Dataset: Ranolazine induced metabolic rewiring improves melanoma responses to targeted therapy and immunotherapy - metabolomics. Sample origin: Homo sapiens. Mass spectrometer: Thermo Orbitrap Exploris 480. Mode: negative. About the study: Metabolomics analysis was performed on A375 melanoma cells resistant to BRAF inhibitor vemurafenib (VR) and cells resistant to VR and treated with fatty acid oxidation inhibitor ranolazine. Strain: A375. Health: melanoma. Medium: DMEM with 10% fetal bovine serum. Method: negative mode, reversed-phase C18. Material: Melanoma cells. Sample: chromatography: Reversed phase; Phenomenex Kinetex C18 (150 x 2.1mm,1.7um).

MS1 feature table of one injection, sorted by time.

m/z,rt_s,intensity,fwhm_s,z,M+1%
208.105,118,1.1e5,8,-,-
281.139,118,1.0e5,4,-,-
525.201,118,9.9e4,3,-,-
373.223,118,7.7e4,8,-,-
389.292,119,4.0e5,11,1,24
331.176,119,2.1e5,14,-,-
305.033,119,1.9e5,6,-,-
337.184,119,1.7e5,2,-,-
211.127,119,1.5e5,7,-,-
305.216,119,1.3e5,2,-,-
256.192,119,1.1e5,2,-,-
119.947,119,9.0e4,11,-,-
201.906,119,8.7e4,6,-,-
641.370,119,7.1e4,4,-,-
97.066,119,7.0e4,1,-,-
393.172,119,6.4e5,2,1,25
222.121,119,5.2e5,11,-,-
415.197,119,3.1e5,2,-,-
271.155,119,1.9e5,3,-,-
410.162,119,1.7e5,2,-,-
461.159,119,1.6e5,3,-,-
211.134,119,1.3e5,4,-,-
371.226,119,1.2e5,8,-,-
405.304,119,1.2e5,5,-,-
813.548,119,1.1e5,4,1,64
481.247,119,1.1e5,3,-,-
413.182,119,1.1e5,4,-,-
413.218,119,1.1e5,4,-,-
475.175,119,1.1e5,1,-,-
483.273,119,1.1e5,2,-,-
374.190,119,7.9e4,9,-,-
313.202,119,6.7e4,4,-,-
529.147,119,6.3e4,2,-,-
455.229,119,5.4e4,2,-,-
299.114,119,3.5e5,3,-,-
421.227,119,3.0e5,2,-,-
341.174,119,2.6e5,4,-,-
150.002,119,2.4e5,3,-,-
401.182,119,2.3e5,4,-,-
255.160,119,2.3e5,2,-,-
482.254,119,2.1e5,3,1,34
371.139,119,1.5e5,4,-,-
383.143,119,1.3e5,1,-,-
367.262,119,1.1e5,4,-,-
373.242,119,1.0e5,7,-,-
392.309,119,1.0e5,2,-,-
473.239,119,1.0e5,6,-,-
425.110,119,8.6e4,1,-,-
369.192,119,8.6e4,6,-,-
81.296,119,8.0e4,1,-,-
471.224,119,7.5e4,5,-,-
251.113,119,7.3e4,3,-,-
153.092,119,7.2e4,1,-,-
465.102,119,6.6e4,1,-,-
128.005,119,5.9e4,2,-,-
419.135,120,5.8e5,3,1,22
601.323,120,4.8e5,2,1,33
389.182,120,3.3e5,3,1,28
373.129,120,2.9e5,2,1,28
365.265,120,2.8e5,4,-,-
377.290,120,2.7e5,3,-,-
509.289,120,2.4e5,1,-,-
419.192,120,2.1e5,2,-,-
323.190,120,1.9e5,2,-,-
355.176,120,1.5e5,5,-,-
311.117,120,1.4e5,2,-,-
362.237,120,1.3e5,1,-,-
540.331,120,1.3e5,1,-,-
655.386,120,1.2e5,5,-,-
329.288,120,1.2e5,5,-,-
389.237,120,1.1e5,8,-,-
359.208,120,1.1e5,8,-,-
447.224,120,9.8e4,4,-,-
762.521,120,9.4e4,4,-,-
323.150,120,8.9e4,3,-,-
390.276,120,8.5e4,4,-,-
475.070,120,8.4e4,2,-,-
285.207,120,7.6e4,2,-,-
427.198,120,7.2e4,7,-,-
477.234,120,6.8e4,2,-,-
433.150,120,7.2e5,2,-,-
441.253,120,5.6e5,1,-,-
329.197,120,3.9e5,2,1,18
134.895,120,3.8e5,2,-,-
554.346,120,2.6e5,1,-,-
257.176,120,2.4e5,2,-,-
433.208,120,2.3e5,2,-,-
136.892,120,1.8e5,1,-,-
352.202,120,1.7e5,2,-,-
377.299,120,1.7e5,3,-,-
429.213,120,1.6e5,8,-,-
329.234,120,1.5e5,2,-,-
520.394,120,1.4e5,2,-,-
359.262,120,1.3e5,6,-,-
375.257,120,1.2e5,4,-,-
459.224,120,1.2e5,9,-,-
782.496,120,1.1e5,3,-,-
435.278,120,1.1e5,3,-,-
306.197,120,1.1e5,4,-,-
459.260,120,9.4e4,3,-,-
361.278,120,9.1e4,4,-,-
784.514,120,8.6e4,2,-,-
343.231,120,7.3e4,5,-,-
416.201,120,6.6e4,2,-,-
465.307,120,6.0e4,2,-,-
790.552,120,1.8e5,3,-,-
404.292,120,1.1e5,4,-,-
343.171,120,7.1e4,4,-,-
180.924,120,7.0e4,4,-,-
215.165,120,6.6e5,2,-,-
299.186,120,5.1e5,3,-,-
683.326,121,3.7e5,1,-,-
557.276,121,6.6e5,1,-,-
265.148,121,6.4e5,2,-,-
367.216,121,5.3e5,1,-,-
87.009,121,5.3e5,2,-,-
407.187,121,5.3e5,3,-,-
930.474,121,4.2e5,2,-,-
401.144,121,4.2e5,2,-,-
705.295,121,3.7e5,2,-,-
285.083,121,3.1e5,1,-,-
145.051,121,2.9e5,3,-,-
916.965,121,7.1e5,2,1,87
737.895,121,6.0e5,2,-,-
729.386,121,5.8e5,2,-,-
104.288,121,5.8e5,2,-,-
774.902,121,4.6e5,1,2,85
954.475,121,4.5e5,1,2,125
366.165,121,4.4e5,3,-,-
367.161,121,4.2e5,4,-,-
118.927,121,3.5e5,3,-,-
353.216,121,6.6e5,2,-,-
104.540,121,6.5e5,2,-,-
115.040,121,5.8e5,3,-,-
443.196,121,4.7e5,13,-,-
751.404,121,3.9e5,1,-,-
128.010,122,3.8e5,3,-,-
641.406,122,3.9e5,2,-,-
775.532,122,3.6e5,8,-,-
257.176,122,7.4e5,2,-,-
747.518,122,6.2e5,10,1,41
775.908,122,4.3e5,2,2,96
445.239,123,7.0e5,2,-,-
469.284,123,5.7e5,1,-,-
444.245,123,4.8e5,1,-,-
758.498,123,4.5e5,10,-,-
457.059,123,2.8e5,1,-,-
269.176,123,2.7e5,1,-,-
421.263,123,2.8e5,5,-,-
456.263,123,2.7e5,1,-,-
489.177,123,2.7e5,1,-,-
309.172,123,2.3e5,1,-,-
129.092,123,1.8e5,2,-,-
489.278,123,5.7e5,2,-,-
146.966,123,3.7e5,4,-,-
297.047,123,1.5e5,1,-,-
93.001,123,1.3e5,13,-,-
403.197,123,9.7e4,4,-,-
345.228,123,2.3e5,1,-,-
102.957,123,1.3e5,10,-,-
359.171,123,1.2e5,2,-,-
373.187,123,1.1e5,1,-,-
215.051,124,7.0e5,2,1,14
401.302,124,4.2e5,2,-,-
365.088,124,1.9e5,2,-,-
387.286,124,1.6e5,1,-,-
917.480,124,1.5e5,2,-,-
329.197,124,1.3e5,2,-,-
566.347,124,1.2e5,2,-,-
315.181,124,1.1e5,2,-,-
433.151,124,8.0e4,4,-,-
92.726,124,7.7e4,6,-,-
173.082,124,6.2e4,3,-,-
736.892,124,3.1e5,2,2,82
129.056,124,2.3e5,23,-,-
728.895,124,2.1e5,2,-,-
571.313,124,1.6e5,1,-,-
415.140,124,1.4e5,2,-,-
115.076,124,1.3e5,5,-,-
175.080,124,9.3e4,12,-,-
242.176,124,8.2e4,4,-,-
403.234,124,6.3e4,4,-,-
774.529,124,6.9e5,9,-,-
229.181,124,5.2e5,2,1,15
762.521,124,2.8e5,7,-,-
375.239,124,2.5e5,2,-,-
580.362,124,2.4e5,6,-,-
435.278,124,2.0e5,14,-,-
329.233,124,1.9e5,1,-,-
463.265,124,1.8e5,2,-,-
429.080,124,1.6e5,1,-,-
115.051,124,1.5e5,14,-,-
296.187,124,1.5e5,1,-,-
291.160,124,1.4e5,3,-,-
445.296,124,1.4e5,1,-,-
325.202,124,1.3e5,7,-,-
387.202,124,1.2e5,5,-,-
791.555,124,1.2e5,6,-,-
99.020,124,7.1e4,3,-,-
838.560,124,5.8e5,9,1,47
449.249,124,2.7e5,2,2,33
958.517,124,2.0e5,4,1,83
411.240,124,1.6e5,1,-,-
501.111,124,1.2e5,5,-,-
409.262,124,1.1e5,2,-,-
384.175,124,1.1e5,4,-,-
301.166,124,1.0e5,3,-,-
193.087,124,8.9e4,2,-,-
783.500,124,8.6e4,7,-,-
155.108,124,8.5e4,5,-,-
358.122,124,7.9e4,2,-,-
526.203,124,6.8e4,2,-,-
482.255,125,3.2e5,4,2,77
289.087,125,1.5e5,2,-,-
349.242,125,1.4e5,1,-,-
123.902,125,1.0e5,8,-,-
864.572,125,9.3e4,4,-,-
475.218,125,7.1e4,2,-,-
160.936,125,3.4e5,18,-,-
462.257,125,2.8e5,2,2,76
477.177,125,1.6e5,1,-,-
286.203,125,1.3e5,2,-,-
856.511,125,1.2e5,4,-,-
237.150,125,1.2e5,3,-,-
226.181,125,1.1e5,1,-,-
431.135,125,3.3e5,2,1,27
809.517,125,1.7e5,8,-,-
281.176,125,1.7e5,2,-,-
211.127,125,1.5e5,5,-,-
437.267,125,9.8e4,2,-,-
453.288,125,7.5e4,2,-,-
99.009,125,7.2e4,6,-,-
343.249,125,6.5e4,3,-,-
810.529,125,7.4e5,9,1,53
240.059,125,6.5e5,1,-,-
812.545,125,5.7e5,12,1,57
357.123,125,5.5e5,8,-,-
732.482,125,3.8e5,7,-,-
554.347,125,3.6e5,3,1,38
473.403,125,3.4e5,2,1,36
480.310,125,3.1e5,4,1,30
447.172,125,3.0e5,11,-,-
431.170,125,2.7e5,1,-,-
224.028,125,2.6e5,1,-,-
959.019,125,2.6e5,5,2,65
277.145,125,1.9e5,2,-,-
87.617,125,1.8e5,9,-,-
481.247,125,1.8e5,4,2,60
449.312,125,1.6e5,1,-,-
833.517,125,1.6e5,5,-,-
225.025,125,1.6e5,1,-,-
315.218,125,1.4e5,3,-,-
806.498,125,1.3e5,5,-,-
84.502,125,1.3e5,8,-,-
97.328,125,1.2e5,2,-,-
840.567,125,1.2e5,5,-,-
213.186,125,1.1e5,10,-,-
327.254,125,1.1e5,1,-,-
387.239,125,1.0e5,2,-,-
225.111,125,1.0e5,2,-,-
87.393,125,9.7e4,8,-,-
800.545,125,9.4e4,10,-,-
750.908,125,8.9e4,2,-,-
534.355,125,8.5e4,2,-,-
568.363,125,7.2e4,4,-,-
413.254,125,6.5e4,3,-,-
117.019,125,6.4e4,3,-,-
159.066,125,6.2e4,2,-,-
585.328,126,4.8e5,1,1,37
459.166,126,4.6e5,1,1,22
215.165,126,3.5e5,2,-,-
445.186,126,2.7e5,1,-,-
361.223,126,2.3e5,3,-,-
540.331,126,1.7e5,3,-,-
347.207,126,1.5e5,2,-,-
720.498,126,1.5e5,4,-,-
347.094,126,1.2e5,7,-,-
820.513,126,1.1e5,8,-,-
127.040,126,1.1e5,9,-,-
373.223,126,1.1e5,8,-,-
315.145,126,1.1e5,5,-,-
392.292,126,1.0e5,6,-,-
295.086,126,9.5e4,9,-,-
421.057,126,9.4e4,1,-,-
257.139,126,9.3e4,6,-,-
113.024,126,9.1e4,5,-,-
785.517,126,8.4e4,9,-,-
431.247,126,7.9e4,5,-,-
487.255,126,7.7e4,2,-,-
97.041,126,7.2e4,5,-,-
373.187,126,7.1e4,2,-,-
341.091,126,7.0e4,4,-,-
359.120,126,6.8e4,4,-,-
497.168,126,5.8e4,2,-,-
98.025,126,1.0e5,4,-,-
134.047,126,7.8e4,4,-,-
269.139,126,7.5e4,4,-,-
131.035,126,7.4e4,4,-,-
201.077,126,7.1e4,5,-,-
521.259,126,6.6e4,4,-,-
128.035,126,5.6e4,4,-,-
259.137,126,1.9e5,1,-,-
73.030,126,1.4e5,8,-,-
385.171,126,8.4e4,12,-,-
86.025,126,7.5e4,1,-,-
283.192,127,4.1e5,2,1,21
357.228,127,3.0e5,3,-,-
353.207,127,1.8e5,12,-,-
359.244,127,1.0e5,4,-,-
446.241,127,8.9e4,3,-,-
822.529,127,8.6e4,6,-,-
755.447,127,8.2e4,3,-,-
734.497,127,7.6e4,2,-,-
385.223,127,6.7e4,5,-,-
355.231,127,6.5e4,2,-,-
345.283,127,6.4e4,4,-,-
333.156,127,5.9e4,2,-,-
375.279,127,1.4e5,2,-,-
765.913,127,1.3e5,4,2,67
97.328,127,1.3e5,1,-,-
163.076,127,1.3e5,1,-,-
85.030,127,7.5e4,5,-,-
403.149,127,5.5e4,3,-,-
285.207,127,6.5e5,2,-,-
808.513,127,3.7e5,7,-,-
782.496,127,2.1e5,7,-,-
759.501,127,1.7e5,9,-,-
331.213,127,1.0e5,2,-,-
473.219,127,9.5e4,2,-,-
431.177,127,7.3e4,3,-,-
313.165,127,6.5e4,2,-,-
368.193,127,5.3e4,2,-,-
134.865,127,5.2e4,2,-,-
227.401,127,4.0e5,3,-,-
655.385,127,2.5e5,9,-,-
426.186,127,1.7e5,5,-,-
359.262,127,1.5e5,10,-,-
862.558,127,8.3e4,2,-,-
355.107,127,7.6e4,4,-,-
405.249,127,7.3e4,9,-,-
287.186,128,1.5e5,1,-,-
223.134,128,9.2e4,2,-,-
103.040,128,8.1e4,5,-,-
65.015,128,7.1e4,2,-,-
459.260,128,3.4e5,2,-,-
195.139,128,2.8e5,2,-,-
287.223,128,2.1e5,3,-,-
305.176,128,1.3e5,2,-,-
446.331,128,1.1e5,1,-,-
301.129,128,7.0e4,2,-,-
311.014,128,5.6e4,1,-,-
341.233,128,2.8e5,2,-,-
582.378,128,1.4e5,5,-,-
243.197,128,7.2e5,2,1,16
313.202,128,2.1e5,3,-,-
430.183,128,1.4e5,6,-,-
776.535,128,6.9e4,5,-,-
417.213,128,6.1e4,2,-,-
757.915,129,5.4e5,5,2,85
428.313,129,3.8e5,1,-,-
442.329,129,3.6e5,1,-,-
405.304,129,3.5e5,17,-,-
219.103,129,2.9e5,2,-,-
382.307,129,2.2e5,1,-,-
361.278,129,2.1e5,14,-,-
641.370,129,1.9e5,5,-,-
375.308,129,1.8e5,11,-,-
733.485,129,1.7e5,7,-,-
97.328,129,1.7e5,2,-,-
297.207,129,1.6e5,4,-,-
498.263,129,1.5e5,2,-,-
358.242,129,1.4e5,1,-,-
692.884,129,1.3e5,2,-,-
191.108,129,1.3e5,2,-,-
557.460,129,1.2e5,1,-,-
299.259,129,1.0e5,2,-,-
243.160,129,9.7e4,8,-,-
533.370,129,8.4e4,2,-,-
340.240,129,8.1e4,2,-,-
721.501,129,7.7e4,7,-,-
92.950,129,7.6e4,6,-,-
395.239,129,7.4e4,2,-,-
251.165,129,6.8e4,1,-,-
408.287,129,6.8e4,4,-,-
415.234,129,6.6e4,2,-,-
259.119,129,6.6e4,2,-,-
241.108,129,6.3e4,4,-,-
421.106,129,5.2e5,1,-,-
419.283,129,2.7e5,9,-,-
249.150,129,2.4e5,1,-,-
423.103,129,1.7e5,1,-,-
207.139,129,1.6e5,2,-,-
773.534,129,1.3e5,11,-,-
445.303,129,1.2e5,1,-,-
344.271,129,1.1e5,12,-,-
420.153,129,1.1e5,9,-,-
404.328,129,1.0e5,11,-,-
357.192,129,6.6e4,3,-,-
473.218,129,3.9e5,2,1,34
375.277,129,2.6e5,13,-,-
